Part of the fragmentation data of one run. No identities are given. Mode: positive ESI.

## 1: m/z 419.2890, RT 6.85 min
419.292	100
91.055	30
143.082	15
171.068	13
186.814	13
128.081	10
142.066	10
246.238	9
184.949	9
154.086	6
155.082	6
112.049	5
136.064	5
79.062	5
333.186	5
359.849	5
293.143	5
294.159	5

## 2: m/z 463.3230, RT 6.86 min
463.319	100
91.058	25
377.203	21
105.074	17
215.099	12
95.094	11
131.093	10
347.833	10
156.080	9
402.359	9
378.201	9
127.043	8
447.343	8
111.045	7
221.135	6
330.831	6
155.087	5
185.135	5

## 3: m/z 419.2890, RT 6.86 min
419.291	100
142.068	14
91.060	12
374.316	11
112.055	10
306.171	7
213.176	6
242.052	5
107.090	5
184.964	5
345.819	5
376.256	4
294.146	4
105.072	4
375.219	4
220.747	4
259.076	4
293.138	3

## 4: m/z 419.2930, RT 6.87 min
91.059	100
171.066	23
333.174	20
309.049	18
119.086	16
165.980	13
94.066	13
142.064	13
341.269	11
129.076	10
112.053	9
105.077	9
186.146	9
337.332	9
347.194	9
184.081	8
199.003	8
276.171	8

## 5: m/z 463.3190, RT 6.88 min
463.318	100
377.199	11
127.044	8
337.173	7
145.105	6
156.083	5
91.058	5
97.025	5
81.075	4
105.077	4
169.107	4
119.092	4
143.095	4
93.070	3
110.090	3
287.190	3
129.080	3
347.832	3

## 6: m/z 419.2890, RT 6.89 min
419.291	100
91.059	33
155.076	9
171.077	6
293.150	5
142.064	4
333.168	3
184.961	3
300.186	2
95.089	2
384.882	2
185.961	2
318.984	2
131.099	2
156.103	2
256.013	2
341.278	2
215.146	2

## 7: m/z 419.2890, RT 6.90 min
419.290	100
91.060	61
184.954	18
333.179	13
293.147	8
92.064	6
121.015	5
171.068	4
186.948	4
275.150	4
142.078	4
83.014	3
194.101	3
153.098	2
140.046	2
376.317	2
203.967	2
68.027	2

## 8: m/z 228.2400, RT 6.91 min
228.241	100
116.112	20
102.095	19
130.903	18
130.129	9
114.099	8
198.105	8
202.084	7
115.053	6
122.071	6
142.127	6
183.089	6
93.071	5
145.147	5
183.070	4
111.097	4
105.078	4
166.082	4

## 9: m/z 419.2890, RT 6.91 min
419.290	100
91.059	34
333.174	11
293.148	10
142.056	8
184.957	6
132.103	5
376.311	4
83.011	4
141.055	3
171.067	3
121.018	2
326.969	2
92.064	2
112.054	2
292.138	2
334.172	2
155.076	2

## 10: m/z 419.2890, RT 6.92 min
419.288	100
91.058	16
142.067	5
293.151	5
333.175	4
155.076	3
171.071	3
83.014	3
202.967	2
84.018	2
222.152	2
334.181	1
121.017	1
92.058	1
294.149	1
256.024	1
333.281	1
95.088	1

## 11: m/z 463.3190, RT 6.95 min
463.317	100
105.078	14
156.090	10
211.159	6
165.082	6
221.140	6
215.098	5
247.152	5
143.093	5
145.110	5
93.073	5
330.827	5
186.098	4
119.088	4
183.123	4
169.107	4
111.046	4
141.076	4

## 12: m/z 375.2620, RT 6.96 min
375.262	100
249.115	15
93.083	11
290.151	7
112.051	6
119.093	5
236.826	5
53.002	5
149.026	4
195.127	3
197.123	3
159.128	3
250.115	3
105.037	3
89.041	3
317.221	3
77.041	2
175.064	2

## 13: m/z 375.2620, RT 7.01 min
375.262	100
249.114	13
187.077	5
221.036	4
157.073	3
204.103	3
236.831	2
318.182	2
98.041	2
243.807	2
324.159	2
127.045	1
129.035	1
149.027	1
171.088	1
173.104	1
112.056	1
111.042	1

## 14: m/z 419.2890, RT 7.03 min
419.289	100
83.010	9
273.132	7
98.037	7
142.069	7
221.002	5
250.127	5
141.059	4
112.054	4
155.078	4
374.319	4
293.136	3
105.040	3
313.120	3
233.213	2
342.814	2
135.071	2
236.268	2

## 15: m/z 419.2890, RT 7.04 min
419.289	100
116.056	13
111.046	9
119.088	9
253.085	8
390.670	7
253.015	6
278.866	6
171.069	5
199.104	4
341.279	4
344.927	4
374.323	4
155.078	4
342.295	4
93.071	4
112.052	4
143.091	4

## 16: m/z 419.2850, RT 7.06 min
293.160	100
205.119	79
142.073	64
97.105	63
213.963	53
98.068	35
142.090	33
254.889	33
360.827	33
86.101	32
155.077	32
278.867	32
147.126	31

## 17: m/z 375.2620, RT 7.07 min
375.260	100
249.107	13
105.077	13
81.070	10
199.121	8
149.103	8
212.245	7
240.243	7
282.137	7
95.027	6
141.026	6
264.817	6
251.123	6
321.191	6
118.066	5
298.888	5

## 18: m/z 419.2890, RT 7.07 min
419.293	100
189.771	15
363.161	8
155.066	6
231.181	6
199.104	5
264.848	4
293.162	4
199.018	4
199.150	3
234.198	3
386.229	3
130.085	3
149.072	3
186.110	3
106.092	3
236.107	3
78.988	3

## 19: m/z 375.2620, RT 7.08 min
375.265	100
206.893	11
249.124	11
127.040	7
159.051	6
166.979	6
149.103	5
185.097	5
211.138	5
219.126	5
109.067	5
214.968	5

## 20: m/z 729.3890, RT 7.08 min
497.287	100
729.384	66
409.231	34
641.343	19
498.281	17
642.326	14
273.107	14
325.139	9
410.252	9
167.075	8
376.060	8
719.518	8
654.721	7
499.285	6
394.114	6
167.037	5
185.045	5
497.420	4

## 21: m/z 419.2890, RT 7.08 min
419.290	100
292.133	14
342.281	13
353.204	8
376.362	8
179.097	7
263.141	7
376.337	7
407.137	7
84.082	6
146.990	6
187.909	6
289.156	6
193.094	5
129.078	5
146.074	5
199.102	5
405.293	5

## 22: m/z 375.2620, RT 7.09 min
375.261	100
254.129	23
98.040	8
337.264	8
258.149	8
259.944	7
249.115	7
136.045	6
276.813	6
183.085	6
250.222	6
185.082	6
117.069	5
226.061	5
254.842	5
278.807	5

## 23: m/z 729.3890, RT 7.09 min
729.383	100
497.282	99
409.237	29
167.080	23
410.246	17
409.280	12
139.081	10
185.040	8
641.338	8
704.238	8
498.286	7
557.248	7
97.030	6
255.101	5
111.118	5
91.054	5
392.799	4
85.110	4

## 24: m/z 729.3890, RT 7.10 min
729.383	100
497.289	87
498.304	28
255.094	15
409.232	15
167.077	12
641.322	11
79.057	10
308.265	8
325.131	8
297.299	6
115.058	6
168.077	6
557.215	6
151.853	5
167.045	5
334.032	5
633.464	5

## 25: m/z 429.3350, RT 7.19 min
429.332	100
91.052	16
261.138	11
179.155	7
262.143	5
348.827	4
93.077	4
149.137	4
256.324	4
347.841	3
95.094	3
120.982	3
330.824	3
338.803	3
149.026	3
136.065	2
109.111	2
148.110	2

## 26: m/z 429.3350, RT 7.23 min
429.332	100
347.828	14
136.062	9
146.113	7
330.816	5
97.031	5
137.074	5
158.104	5
174.070	5
349.826	5
224.155	4
348.823	4
142.076	3
206.135	3
313.848	3
188.151	3
189.145	3
193.116	3

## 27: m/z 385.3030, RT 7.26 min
131.089	100
173.136	78
240.191	33
243.904	33
145.109	31
223.890	31
293.110	31
83.093	29
144.090	29
306.877	29
93.071	26
97.068	26
119.091	26
189.052	26
269.859	26
148.115	25
199.131	25
316.939	25

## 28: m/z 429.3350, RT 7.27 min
429.333	100
347.828	31
136.070	21
365.838	13
159.123	13
139.050	12
135.138	11
138.988	10
171.155	7
138.998	6
119.091	5
105.077	5
230.261	5
83.087	5
351.836	5
311.336	5
348.836	5
137.098	5

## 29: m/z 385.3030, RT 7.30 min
385.307	100
287.864	26
376.083	12
185.142	11
173.148	11
305.870	11
288.858	9
162.133	8
175.147	7
258.895	7
158.873	7
214.929	6
136.065	6
129.073	6
203.091	5
97.104	5
162.189	5
174.142	5

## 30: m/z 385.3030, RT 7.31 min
173.140	100
269.848	40
287.863	28
305.870	19
118.053	18
143.089	17
305.882	15
181.105	13
288.875	11
75.030	10
91.063	10
185.083	10
256.266	10
131.088	9
270.861	9
93.078	8
239.074	8
325.145	8

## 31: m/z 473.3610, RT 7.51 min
473.363	100
117.078	4
405.418	4
414.140	3
168.986	3
187.158	3
91.061	3
271.127	3
465.662	3
231.073	2
223.158	2
348.843	2
131.082	2
395.038	2
84.083	2
105.073	2
122.102	2
165.095	2

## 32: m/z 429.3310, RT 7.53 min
429.330	100
347.807	14
136.069	10
339.695	7
107.089	6
137.069	5
330.822	5
252.281	4
269.131	4
263.178	4
336.073	4
93.073	3
138.989	3
73.030	3
223.157	3
256.270	3
186.094	3
286.847	3

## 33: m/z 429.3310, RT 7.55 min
429.333	100
136.070	13
169.046	5
349.845	4
82.068	3
139.999	3
299.191	3
189.051	3
262.847	3
287.882	3
133.020	3
138.992	3
53.007	3
286.027	3
347.823	3
147.081	2
161.139	2
168.026	2

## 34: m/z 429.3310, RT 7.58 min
429.331	100
347.830	11
118.066	10
139.003	9
136.064	7
120.985	7
374.825	6
124.121	6
391.235	5
285.051	5
365.825	4
145.106	4
137.064	4
240.236	4
91.054	4
243.011	4
410.404	4
333.839	4

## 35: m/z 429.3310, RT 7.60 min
429.331	100
300.078	18
347.840	10
137.070	8
347.826	8
348.834	6
392.087	6
133.103	5
287.977	5
347.811	5
193.029	5
136.074	4
195.101	4
288.852	4
349.840	4
121.107	4
330.814	4
102.096	4

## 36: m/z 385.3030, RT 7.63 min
385.309	100
269.861	10
287.860	8
155.014	7
91.056	7
241.207	4
276.919	4
180.094	4
148.103	4
119.091	4
213.869	3
287.874	3
107.051	3
176.140	3
272.249	3
326.965	3

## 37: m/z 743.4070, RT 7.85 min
743.404	100
497.288	77
409.231	71
498.292	34
267.080	24
499.295	15
269.103	14
656.332	14
85.070	14
294.115	12
655.348	11
325.147	10
427.054	10
181.094	8
558.343	7
81.073	7
572.252	7
510.082	6

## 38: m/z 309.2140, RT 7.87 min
209.881	100
227.889	34
210.884	16
229.885	10
211.883	10
250.909	8
245.899	5
226.915	5
228.892	3
211.048	3
252.918	2
77.039	2
218.928	2
211.058	2
229.907	2
158.104	2
280.120	2
305.236	2

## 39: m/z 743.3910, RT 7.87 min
497.288	100
743.402	88
409.235	28
498.289	28
287.118	15
167.041	14
181.091	12
664.480	10
391.214	10
269.097	9
411.237	8
572.252	8
348.678	8
584.220	7
499.288	7
410.237	7
497.557	7
299.260	7

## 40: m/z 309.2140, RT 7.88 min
209.882	100
227.894	30
210.884	22
211.883	9
245.905	9
270.922	8
268.923	6
129.075	6
229.893	6
212.880	5
252.202	3
111.089	3
115.055	3
210.906	3
187.006	3
228.884	3
249.172	3
128.071	2

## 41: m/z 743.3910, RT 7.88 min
743.397	100
497.289	73
269.109	55
409.235	36
97.032	20
498.290	18
586.807	17
57.075	13
167.033	12
427.474	12
181.089	10
466.040	7
77.040	6
184.084	6
736.537	6
655.351	6
656.354	6
496.264	6

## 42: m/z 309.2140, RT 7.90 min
209.882	100
227.893	38
210.880	18
210.896	11
192.880	7
250.914	7
228.894	6
245.891	5
210.904	5
132.906	4
207.886	3
229.888	3
119.093	2
191.864	2
263.926	2
212.016	2
153.925	2
195.120	2

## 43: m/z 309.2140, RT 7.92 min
209.882	100
227.894	16
210.886	15
211.885	14
228.891	8
245.903	7
250.909	6
295.011	6
205.876	4
107.084	4
149.122	4
229.917	4
209.993	3
77.040	3
154.080	3
149.088	2
264.912	2
195.077	2

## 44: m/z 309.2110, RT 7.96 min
209.882	100
227.893	40
211.872	11
250.905	10
246.893	5
228.908	5
210.877	4
247.903	4
245.907	4
105.076	4
210.889	4
252.915	3
268.938	3
131.082	2
225.169	2
210.894	2
119.103	2
79.058	2

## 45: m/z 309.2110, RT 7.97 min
209.881	100
227.890	33
210.879	19
209.915	6
144.098	5
207.878	5
211.878	5
250.908	5
268.908	4
245.893	4
171.124	3
251.918	3
228.880	3
168.098	3
174.056	2
196.092	2
212.894	2
228.895	2

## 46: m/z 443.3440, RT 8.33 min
443.350	100
81.074	17
133.106	13
209.137	8
145.106	7
105.069	7
143.093	7
121.106	6
91.057	6
183.126	6
95.091	5
119.093	5
195.129	4
79.060	4
254.202	4
387.465	4
365.838	4
93.073	4

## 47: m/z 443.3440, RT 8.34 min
443.346	100
145.105	21
142.076	14
183.125	14
143.090	14
157.103	10
105.074	10
169.108	8
131.091	7
91.061	7
177.107	7
306.245	7
146.102	5
171.126	5
77.043	5
155.090	5
147.121	4
115.060	4

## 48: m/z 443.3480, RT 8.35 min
443.350	100
105.075	21
145.109	13
119.092	11
159.120	10
121.068	10
131.092	9
219.127	9
185.138	9
169.113	8
221.142	8
173.137	8
235.951	8
347.839	8
143.091	8
121.104	7
212.167	7
116.063	6

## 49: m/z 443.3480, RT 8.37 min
443.347	100
183.118	11
119.090	8
173.135	7
131.088	7
93.070	6
103.059	6
91.060	6
261.143	5
147.121	5
109.065	5
290.219	5
145.106	5
195.127	5
143.086	5
167.095	4
105.074	4
317.229	4

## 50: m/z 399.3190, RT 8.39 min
399.320	100
204.088	12
334.949	8
78.989	6
105.076	4
135.122	4
383.182	4
84.096	4
217.109	4
321.135	4
318.876	4
377.918	4
133.109	3
180.876	3
177.090	3
296.316	3
330.082	3
377.753	3

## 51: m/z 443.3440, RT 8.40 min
443.348	100
143.092	10
105.073	7
133.106	5
93.073	5
153.077	4
173.140	4
79.058	3
161.142	3
169.107	3
234.151	3
131.093	3
171.125	3
187.153	3
209.136	2
159.119	2
303.216	2
267.227	2

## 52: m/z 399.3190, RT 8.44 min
399.323	100
184.079	13
91.057	8
217.108	8
81.067	8
299.847	5
157.017	5
280.860	5
283.268	5
377.259	5
189.096	4
217.126	4
296.875	4
263.193	4
97.069	4
272.902	4
281.074	4
93.076	3

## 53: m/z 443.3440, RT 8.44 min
443.345	100
93.075	16
129.075	8
159.122	8
171.128	7
163.084	7
81.067	6
183.123	6
307.240	5
169.112	5
107.092	5
142.086	5
185.142	5
228.246	5
246.252	5
347.824	5
195.121	4
119.089	4

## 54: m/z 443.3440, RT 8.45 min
443.346	100
145.105	38
131.093	15
157.106	13
220.127	13
193.113	12
208.128	12
97.069	11
119.092	11
198.143	9
219.843	9
105.074	8
185.137	8
279.219	7
143.087	6
187.156	6
201.218	6
237.166	6

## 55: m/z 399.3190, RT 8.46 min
399.321	100
203.118	5
84.047	4
187.092	3
87.063	3
88.081	3
296.293	3
152.069	3
169.107	3
173.138	3
217.121	3

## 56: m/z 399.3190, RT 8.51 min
399.320	100
117.070	11
83.092	8
95.084	7
123.090	7
283.272	7
119.093	6
168.080	6
383.253	6
93.077	5
210.092	5
217.123	5
347.848	5
149.033	5
296.313	5
95.092	4
107.092	4
260.246	4

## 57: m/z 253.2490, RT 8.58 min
98.066	100
200.917	12
145.132	11
213.052	10
187.160	9
145.829	8
194.102	8
221.060	7
133.018	7
100.072	6
100.082	6
219.918	6
97.067	6
120.946	5
148.020	5

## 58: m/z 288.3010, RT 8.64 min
88.080	100
106.095	85
140.957	58
70.072	33
138.955	33
91.060	32
229.116	24
156.964	22
72.044	19
150.069	19
216.899	18
158.062	18
176.992	18
207.129	18
251.051	17
288.300	17
123.098	15
230.160	15

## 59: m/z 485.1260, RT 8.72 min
485.129	100
219.182	25
252.054	9
347.816	6
439.248	6
95.090	5
254.127	5
207.074	4
100.077	4
203.146	4
224.819	4
133.111	4
220.182	4
384.008	4
227.160	3
281.074	3
444.352	3
364.200	3

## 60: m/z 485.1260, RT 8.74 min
485.128	100
219.178	8
374.803	8
327.102	6
187.119	6
422.370	6
291.886	5
356.316	4
133.112	4
119.081	4
233.116	4
283.955	4
356.847	4
426.813	4
132.055	4
367.114	4
109.104	3
283.926	3

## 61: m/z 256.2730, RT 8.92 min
88.080	100
102.096	73
256.273	45
144.146	28
69.074	21
83.090	21
93.073	18
116.116	13
74.063	13
198.025	11
103.100	8
71.091	7
72.045	7
173.095	7
184.108	7
55.058	6
57.074	6
104.104	6

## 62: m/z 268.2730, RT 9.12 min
268.275	100
86.101	86
148.086	11
156.152	10
142.135	6
170.157	6
156.139	5
160.091	5
110.107	4
231.201	4
254.290	4
96.044	4
84.086	4
144.136	4
137.062	4
74.067	3
86.068	3
84.081	3

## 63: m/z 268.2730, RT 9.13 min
268.273	100
86.100	72
84.085	14
87.107	7
85.108	7
140.113	4
116.109	3
79.060	3
156.140	3
170.151	2
92.066	2
130.908	2
115.103	2
136.111	2
142.120	2
183.072	2
86.068	2
149.077	2

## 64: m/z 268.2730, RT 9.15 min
268.274	100
86.101	96
84.082	9
156.145	6
142.131	4
87.101	3
126.098	3
140.111	2
112.080	2
229.916	2
69.069	2
126.119	2
71.090	1

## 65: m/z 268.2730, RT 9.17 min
268.273	100
86.101	85
142.127	6
87.105	5
112.079	3
140.110	3
95.090	3
156.147	2
84.085	2
67.054	1
95.103	1
74.062	1
96.083	1
156.157	1
110.104	1
144.129	1

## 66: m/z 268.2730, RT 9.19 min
268.274	100
86.101	94
140.112	5
87.106	3
156.141	3
95.093	3
142.128	3
71.091	2
84.086	2
69.075	2
112.082	2
156.152	2
126.097	2
85.091	2
110.105	1
158.155	1
70.065	1
148.095	1

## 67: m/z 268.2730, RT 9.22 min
268.273	100
86.101	92
140.112	10
102.094	7
84.085	7
95.092	7
71.052	6
147.084	5
85.069	5
156.144	4
129.070	4
142.124	4
67.060	2
78.986	2
252.079	2
130.072	2
156.973	2
99.989	2

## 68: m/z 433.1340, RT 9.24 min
376.074	100
292.983	30
305.995	25
293.985	25
226.961	17
377.073	15
220.988	15
264.992	15
297.070	12
224.976	12
320.009	11
291.976	10
209.119	10
295.011	8
334.022	8
167.001	8
147.099	7
352.093	7

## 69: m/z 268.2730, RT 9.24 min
268.275	100
86.099	93
103.055	19
87.099	15
156.141	13
252.952	12
112.084	9
142.130	9
95.091	9
142.090	5
70.069	5
84.086	5
94.034	5
81.073	5
109.110	5
84.080	4
140.113	4
145.108	4

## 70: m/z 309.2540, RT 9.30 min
209.884	100
161.102	51
135.050	44
81.073	43
91.059	30
93.074	26
109.068	18
95.092	16
165.143	16
146.073	15
227.893	14
107.085	14
79.060	14
95.055	13
77.042	13
111.088	11
105.074	9
192.878	9

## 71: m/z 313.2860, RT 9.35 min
248.998	100
207.039	65
265.029	48
191.011	43
281.062	37
205.023	35
250.975	33
250.000	24
209.025	17
252.954	15
251.000	14
73.052	13
133.031	12
225.052	12
252.978	10
253.131	10
192.006	9
268.990	9

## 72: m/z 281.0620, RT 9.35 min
248.996	100
93.073	99
250.978	93
83.091	80
205.025	51
107.089	51
69.075	50
95.088	50
252.959	47
91.058	45
97.068	42
114.094	36
250.003	36
79.062	32
191.008	30
265.034	28
123.117	25
192.987	23

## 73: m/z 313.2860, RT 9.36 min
248.997	100
207.041	57
265.029	54
250.980	27
191.010	27
205.023	17
281.061	16
282.057	13
95.090	13
249.998	11
73.048	11
192.985	9
267.014	9
70.068	8
252.959	7
88.081	7
266.028	7
192.009	6

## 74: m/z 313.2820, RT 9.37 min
248.998	100
265.029	71
266.030	63
191.007	62
207.037	44
281.059	38
250.980	33
205.022	27
267.009	26
249.999	26
81.074	21
208.035	14
222.941	14
192.009	14
88.081	13
250.995	11
73.050	11
106.091	11
